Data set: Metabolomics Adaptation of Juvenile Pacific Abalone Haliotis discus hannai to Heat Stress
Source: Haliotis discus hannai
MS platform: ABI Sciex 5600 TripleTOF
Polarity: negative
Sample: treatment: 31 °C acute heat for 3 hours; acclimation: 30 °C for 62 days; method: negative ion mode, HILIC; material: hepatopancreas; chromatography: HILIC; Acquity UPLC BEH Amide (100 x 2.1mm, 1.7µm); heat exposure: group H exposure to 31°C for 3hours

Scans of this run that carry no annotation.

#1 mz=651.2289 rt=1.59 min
Ion m/z	intensity
122.978	100
503.232	100
533.273	100
607.220	100
651.238	100
163.021	50
241.122	50
547.230	50
565.172	50
577.236	50
577.456	50
583.181	50
591.190	50
615.211	50
619.184	50
633.423	50
502.237	43
505.195	43

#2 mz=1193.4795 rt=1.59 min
Ion m/z	intensity
122.979	100
533.237	100
607.195	100
753.520	100
1193.487	100
123.977	43
194.043	43
202.912	43
395.054	43
425.985	43
474.252	43
567.149	43
569.185	43
605.223	43
615.524	43
656.243	43
673.214	43
753.173	43

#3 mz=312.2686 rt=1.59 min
Ion m/z	intensity
122.973	100
74.024	80
183.013	60
91.053	40
94.979	40
124.002	40
184.016	40
185.026	40
268.205	40
282.067	40
79.957	20
85.030	20
97.008	20
116.057	20
125.039	20
126.004	20
134.055	20
136.007	20

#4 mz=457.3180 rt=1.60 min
Ion m/z	intensity
413.312	100
61.989	85
122.971	68
369.299	34
385.302	34
395.288	34
79.956	17
87.009	17
94.982	17
95.951	17
101.024	17
108.020	17
124.016	17
124.971	17
140.983	17
155.046	17
159.031	17
162.995	17

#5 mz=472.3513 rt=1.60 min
Ion m/z	intensity
428.325	100
122.973	74
106.981	37
124.002	37
216.029	37
400.328	37
457.100	37
61.983	18
79.954	18
87.006	18
119.973	18
124.970	18
140.981	18
163.008	18
236.019	18
243.118	18
279.239	18
289.072	18

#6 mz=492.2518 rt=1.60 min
Ion m/z	intensity
122.979	100
472.283	100
124.007	75
474.292	75
152.997	50
428.316	50
80.963	25
96.961	25
119.973	25
135.982	25
154.024	25
164.014	25
164.984	25
194.011	25
217.021	25
224.023	25
240.991	25
309.149	25

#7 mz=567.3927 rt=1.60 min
Ion m/z	intensity
487.251	100
492.311	100
549.226	100
122.981	67
523.243	67
59.011	33
61.992	33
80.916	33
124.974	33
163.024	33
215.003	33
309.090	33
330.067	33
340.213	33
364.065	33
405.173	33
472.222	33
474.209	33

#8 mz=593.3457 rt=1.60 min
Ion m/z	intensity
533.256	100
489.257	78
140.984	52
549.325	23
555.233	23
122.978	19
163.017	12
474.243	12
557.215	12
253.085	9
59.015	6
61.990	6
134.046	6
179.040	6
461.226	6
505.226	6
534.155	6
534.305	6

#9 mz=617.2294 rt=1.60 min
Ion m/z	intensity
541.181	100
555.227	54
513.186	28
533.259	18
573.238	15
122.975	14
497.185	11
557.245	11
268.949	8
514.221	8
61.988	6
75.005	6
136.007	6
163.024	6
165.015	6
247.032	6
470.218	6
489.260	6

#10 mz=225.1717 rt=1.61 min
Ion m/z	intensity
83.048	100
59.013	47
81.033	31
207.147	18
41.999	14
61.989	14
79.956	14
82.068	7
94.976	7
122.973	7
125.070	7
149.017	7
74.988	4
78.956	4
91.051	4
93.028	4
96.952	4
106.013	4

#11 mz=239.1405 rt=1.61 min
Ion m/z	intensity
223.027	100
91.023	17
124.008	17
74.992	14
59.016	10
126.005	10
149.011	10
150.022	10
177.998	10
61.019	7
79.960	7
80.967	7
81.947	7
83.013	7
96.049	7
96.957	7
122.971	7
139.039	7

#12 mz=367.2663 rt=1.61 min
Ion m/z	intensity
59.015	100
122.981	100
193.118	100
79.957	75
124.010	75
317.217	75
335.219	75
97.065	50
191.143	50
194.006	50
235.132	50
243.022	50
255.238	50
293.208	50
42.001	25
61.990	25
71.010	25
80.968	25

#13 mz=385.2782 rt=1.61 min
Ion m/z	intensity
317.209	100
367.241	40
59.011	32
122.976	32
335.216	32
349.230	32
96.960	24
124.004	24
293.211	24
79.957	16
80.963	16
113.030	16
44.998	8
61.985	8
73.028	8
109.068	8
124.981	8
126.002	8

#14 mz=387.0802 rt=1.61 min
Ion m/z	intensity
225.006	100
59.013	69
122.976	30
325.112	30
61.987	20
96.963	20
124.004	20
193.120	20
313.160	20
335.226	20
357.214	20
367.244	20
369.248	20
72.992	10
79.959	10
80.968	10
97.067	10
99.047	10

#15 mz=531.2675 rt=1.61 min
Ion m/z	intensity
487.245	100
472.225	59
78.915	2
113.024	2
122.976	2
61.988	1
101.026	1
179.057	1
240.995	1
253.094	1
387.059	1
485.730	1

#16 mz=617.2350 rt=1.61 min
Ion m/z	intensity
541.184	100
487.248	79
472.225	57
513.186	40
573.205	32
555.247	31
122.973	22
163.021	13
514.205	13
61.984	9
507.193	9
556.244	9
557.219	9
585.170	9
599.160	9
163.991	4
207.951	4
253.085	4

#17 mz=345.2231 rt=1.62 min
Ion m/z	intensity
124.007	100
176.033	11
80.966	8
283.200	8
59.014	5
79.957	5
122.975	5
65.042	3
71.046	3
96.956	3
97.061	3
106.040	3
111.019	3
113.040	3
121.023	3
132.042	3
135.082	3
147.037	3

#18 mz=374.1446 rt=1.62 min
Ion m/z	intensity
80.964	100
219.020	75
220.025	44
79.957	42
134.049	27
61.987	21
285.183	21
122.976	16
124.008	11
218.010	11
60.018	5
74.992	5
99.015	5
106.977	5
135.997	5
137.051	5
138.969	5
163.017	5

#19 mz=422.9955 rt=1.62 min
Ion m/z	intensity
122.976	100
59.015	67
96.963	67
124.007	67
219.013	67
242.020	67
287.009	67
295.185	67
357.190	67
79.957	33
80.961	33
110.979	33
116.071	33
136.012	33
137.033	33
140.981	33
167.010	33
169.085	33

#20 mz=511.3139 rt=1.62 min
Ion m/z	intensity
451.323	100
122.975	19
275.194	19
255.236	14
59.015	11
201.034	11
163.022	6
171.004	6
208.034	6
253.090	6
467.233	6
44.999	3
61.985	3
89.029	3
194.049	3
207.006	3
297.282	3
303.226	3

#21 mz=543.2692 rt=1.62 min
Ion m/z	intensity
451.332	100
511.207	75
122.978	50
140.986	50
79.952	25
112.960	25
163.019	25
179.995	25
217.046	25
255.220	25
275.196	25
304.249	25
379.077	25
419.155	25
463.053	25
470.135	25
499.208	25
513.220	25

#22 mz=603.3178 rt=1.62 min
Ion m/z	intensity
483.221	100
527.205	89
559.237	56
573.262	49
122.973	29
457.226	29
499.217	29
510.200	29
541.216	29
374.146	19
500.219	19
515.241	19
543.242	19
59.016	10
61.992	10
152.990	10
275.056	10
305.118	10

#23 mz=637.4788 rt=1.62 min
Ion m/z	intensity
122.975	100
241.179	75
577.232	75
395.263	50
483.224	50
527.208	50
559.207	50
79.957	25
271.201	25
304.215	25
315.188	25
407.223	25
481.172	25
499.217	25
500.222	25
541.193	25
573.262	25
575.272	25

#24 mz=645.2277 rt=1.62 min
Ion m/z	intensity
609.222	100
637.443	80
603.191	60
111.019	40
122.971	40
483.252	40
569.221	40
587.235	40
75.015	20
163.012	20
245.055	20
303.089	20
445.217	20
505.251	20
509.179	20
511.220	20
525.199	20
531.233	20

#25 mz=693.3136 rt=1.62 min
Ion m/z	intensity
649.213	100
122.975	67
140.981	67
587.164	67
609.198	67
631.182	67
649.374	67
268.935	33
339.216	33
487.236	33
529.262	33
531.181	33
535.244	33
543.209	33
555.187	33
585.333	33
611.211	33
616.249	33

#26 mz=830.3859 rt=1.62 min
Ion m/z	intensity
533.243	100
531.233	17
122.982	8
163.049	8
296.042	8
488.241	8
489.273	8
649.206	8
652.224	8
693.313	8
786.456	8
127.033	7
134.042	7
164.002	7
180.933	7
236.998	7
273.929	7
282.074	7

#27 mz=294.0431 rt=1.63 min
Ion m/z	intensity
221.148	100
222.163	80
79.955	60
61.988	40
80.966	40
96.960	40
124.007	40
192.034	40
194.015	40
214.055	40
236.105	40
237.106	40
41.996	20
59.013	20
78.959	20
93.982	20
94.983	20
116.030	20

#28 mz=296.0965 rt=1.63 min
Ion m/z	intensity
134.047	100
122.981	4
124.008	4
79.956	3
107.035	3
42.000	2
59.017	2
96.957	2
138.023	2
61.989	1
78.918	1
80.963	1
85.029	1
136.012	1
140.984	1
148.004	1
149.991	1
152.008	1

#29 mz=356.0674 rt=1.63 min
Ion m/z	intensity
134.047	100
59.015	7
122.975	2
296.079	2

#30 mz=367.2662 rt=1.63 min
Ion m/z	intensity
134.047	100
317.212	100
59.013	80
122.981	80
81.033	40
84.021	40
96.959	40
124.005	40
124.971	40
153.089	40
243.013	40
282.059	40
41.998	20
79.961	20
119.978	20
129.057	20
136.007	20
139.080	20

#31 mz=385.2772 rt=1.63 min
Ion m/z	intensity
317.209	100
349.243	49
367.246	24
122.978	16
124.007	12
96.960	8
151.072	8
164.084	8
176.001	8
335.226	8
59.014	4
79.961	4
85.015	4
87.004	4
94.978	4
98.005	4
112.955	4
121.968	4

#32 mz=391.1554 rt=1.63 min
Ion m/z	intensity
216.087	100
244.083	81
193.122	13
309.209	10
341.108	10
59.017	7
72.993	7
111.060	7
201.066	7
298.094	7
315.108	7
317.212	7
353.241	7
373.135	7
93.036	3
124.968	3
163.010	3
179.112	3

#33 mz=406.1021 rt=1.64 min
Ion m/z	intensity
61.990	100
122.976	100
244.083	75
119.974	50
180.040	50
216.091	50
59.014	25
79.965	25
80.969	25
106.986	25
123.980	25
153.981	25
164.032	25
188.994	25
193.126	25
200.008	25
201.078	25
202.008	25

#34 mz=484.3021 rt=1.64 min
Ion m/z	intensity
203.012	100
284.164	100
440.259	60
61.990	40
122.978	40
406.087	40
59.014	20
96.964	20
113.070	20
152.081	20
152.994	20
159.042	20
167.987	20
194.047	20
199.092	20
208.154	20
213.089	20
226.080	20

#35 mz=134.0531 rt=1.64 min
Ion m/z	intensity
107.035	100
80.967	98
92.026	59
134.054	59
79.959	44
65.019	29
68.026	15
66.009	13
106.026	13
116.922	13

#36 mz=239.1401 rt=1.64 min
Ion m/z	intensity
223.029	100
124.008	31
59.011	9
74.989	9
80.962	9
83.016	9
122.978	9
59.964	6
79.058	6
79.957	6
81.953	6
91.022	6
96.042	6
96.961	6
126.002	6
143.105	6
149.013	6
150.018	6

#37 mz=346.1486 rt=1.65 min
Ion m/z	intensity
124.007	100
122.972	80
223.970	80
79.955	60
80.959	40
94.980	40
177.038	40
328.119	40
81.954	20
126.905	20
139.094	20
150.018	20
163.003	20
189.008	20
199.077	20
200.035	20
203.026	20
204.032	20

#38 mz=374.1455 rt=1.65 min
Ion m/z	intensity
219.022	100
80.963	74
79.957	57
220.034	22
60.018	16
61.990	16
122.975	16
124.008	16
134.046	16
285.181	16
165.011	11
293.986	11
55.020	5
94.978	5
106.981	5
112.015	5
136.000	5
137.048	5

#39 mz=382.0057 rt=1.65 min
Ion m/z	intensity
122.978	100
192.036	80
79.957	60
80.966	60
236.017	60
61.989	40
106.980	40
124.007	40
140.983	40
162.023	40
220.040	40
338.060	40
59.016	20
94.983	20
109.035	20
138.015	20
146.023	20
152.004	20

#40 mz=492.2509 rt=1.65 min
Ion m/z	intensity
122.979	100
474.258	100
94.980	67
96.960	67
124.005	67
152.004	67
192.036	67
421.273	67
61.991	33
78.960	33
79.961	33
80.962	33
137.981	33
162.033	33
203.034	33
206.008	33
220.004	33
220.111	33

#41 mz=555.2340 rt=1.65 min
Ion m/z	intensity
555.230	100
122.975	39
330.241	23
483.221	17
61.988	11
313.230	11
460.224	11
492.231	11
494.672	11
496.176	11
511.220	11
78.913	6
79.961	6
140.981	6
167.019	6
208.026	6
236.015	6
243.011	6

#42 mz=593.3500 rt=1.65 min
Ion m/z	intensity
140.986	100
555.237	64
134.049	51
549.332	51
122.975	38
489.273	26
533.253	26
534.282	26
557.209	26
61.991	13
123.980	13
296.081	13
354.124	13
388.157	13
497.153	13
511.220	13
513.294	13
517.186	13

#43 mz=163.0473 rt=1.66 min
Ion m/z	intensity
80.966	100
79.955	33
136.010	13
91.057	7
41.997	4
59.011	3
101.040	3
107.015	3
119.022	3
65.995	1
92.022	1
105.014	1
121.028	1
135.012	1
41.003	1
44.996	1
47.028	1
51.030	1

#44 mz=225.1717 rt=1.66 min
Ion m/z	intensity
83.050	100
59.015	90
207.147	28
41.999	13
79.957	13
81.035	13
149.010	13
61.989	10
122.978	10
96.960	7
108.045	7
111.022	7
136.007	7
144.950	7
45.999	3
58.029	3
69.037	3
76.970	3

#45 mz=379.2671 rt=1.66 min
Ion m/z	intensity
223.134	100
195.139	59
351.068	57
319.042	49
211.129	38
291.049	37
181.122	35
122.976	31
283.264	27
137.097	22
193.124	22
201.148	22
205.126	22
59.014	17
165.017	17
247.021	17
249.042	17
353.231	17

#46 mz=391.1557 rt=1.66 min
Ion m/z	intensity
216.087	100
244.081	62
59.013	12
298.097	12
201.060	10
341.093	10
61.989	7
42.000	5
60.997	5
80.967	5
96.959	5
99.006	5
122.982	5
181.130	5
193.126	5
200.057	5
215.074	5
221.115	5

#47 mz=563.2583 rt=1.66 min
Ion m/z	intensity
519.230	100
122.976	32
386.185	14
490.206	14
545.216	14
407.187	11
492.215	11
61.985	7
79.955	7
236.021	7
244.086	7
448.241	7
449.200	7
463.214	7
475.269	7
477.234	7
491.190	7
501.241	7

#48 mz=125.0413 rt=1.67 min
Ion m/z	intensity
81.955	100
42.000	8
96.981	4
79.957	3
66.965	2
80.957	1

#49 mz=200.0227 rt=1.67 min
Ion m/z	intensity
79.956	100
81.954	12
42.000	9
80.964	6
45.993	3
52.021	3
59.015	3
61.990	3
65.014	3
68.005	3
86.024	3
96.957	3
97.930	3
120.053	3
156.101	3
172.992	3
184.995	3
44.997	3

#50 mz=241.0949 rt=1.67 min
Ion m/z	intensity
41.998	100
125.037	87
96.960	10
59.014	4
72.006	4
79.959	4
106.977	4
122.973	4
184.004	4
61.991	2
68.016	2
69.006	2
74.993	2
78.919	2
80.971	2
87.006	2
112.995	2
225.033	2

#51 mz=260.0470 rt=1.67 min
Ion m/z	intensity
80.966	100
124.007	56
233.060	21
79.959	15
150.020	14
96.963	11
232.044	8
42.000	5
106.978	5
152.065	5
189.033	5
191.009	5
245.044	5
85.026	3
112.018	3
121.989	3
122.978	3
133.997	3

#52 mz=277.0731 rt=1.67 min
Ion m/z	intensity
61.990	100
79.959	100
80.966	100
125.037	100
40.019	67
82.029	67
101.060	67
116.050	67
122.979	67
41.999	33
58.009	33
59.016	33
78.921	33
89.029	33
94.982	33
106.984	33
114.941	33
124.013	33

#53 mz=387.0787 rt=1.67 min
Ion m/z	intensity
225.002	100
96.960	10
122.973	8
59.015	6
80.968	6
193.124	6
271.203	6
351.213	6
61.988	4
119.978	4
138.974	4
150.973	4
163.155	4
164.984	4
167.104	4
243.177	4
83.985	2
85.029	2

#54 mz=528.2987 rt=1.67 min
Ion m/z	intensity
303.236	100
225.008	8
242.041	8
335.291	8
122.976	6
259.243	6
61.989	4
152.992	4
285.212	4
387.047	4
468.285	4
79.961	2
139.995	2
183.066	2
192.002	2
201.120	2
205.122	2
224.023	2

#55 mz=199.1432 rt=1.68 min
Ion m/z	intensity
69.035	100
122.978	67
135.045	67
140.989	67
59.013	33
79.957	33
81.959	33
96.963	33
98.002	33
101.057	33
138.979	33
155.996	33
180.977	33
40.020	29
43.002	29
44.024	29
45.995	29
55.022	29

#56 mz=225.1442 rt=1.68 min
Ion m/z	intensity
59.013	100
83.049	60
81.034	20
82.066	8
42.000	6
61.989	6
79.960	6
111.023	6
122.978	6
144.958	6
207.151	6
85.029	4
96.960	4
108.046	4
112.955	4
125.072	4
136.008	4
149.011	4

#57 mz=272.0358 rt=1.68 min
Ion m/z	intensity
124.007	100
80.963	75
121.033	75
164.072	75
44.997	50
79.957	50
102.946	50
158.009	50
211.206	50
42.001	25
59.029	25
82.025	25
83.014	25
85.025	25
94.980	25
119.968	25
121.995	25
122.975	25

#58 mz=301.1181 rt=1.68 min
Ion m/z	intensity
59.015	100
41.998	79
241.083	20
151.049	10
125.037	5
79.957	2
122.976	2
46.995	1
61.994	1
80.964	1
101.956	1
124.004	1
134.984	1
150.053	1
283.096	1

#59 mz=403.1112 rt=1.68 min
Ion m/z	intensity
96.957	100
269.009	28
122.979	22
257.013	22
59.013	17
61.990	11
80.963	11
87.004	11
124.010	11
144.078	11
225.105	11
229.016	11
271.023	11
295.992	11
331.043	11
72.995	6
79.959	6
95.016	6

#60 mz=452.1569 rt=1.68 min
Ion m/z	intensity
122.973	100
403.085	18
79.960	11
94.984	11
256.238	7
260.029	7
390.178	7
391.183	7
434.162	7
435.167	7
61.989	4
96.963	4
124.024	4
179.991	4
202.986	4
205.021	4
210.060	4
227.121	4
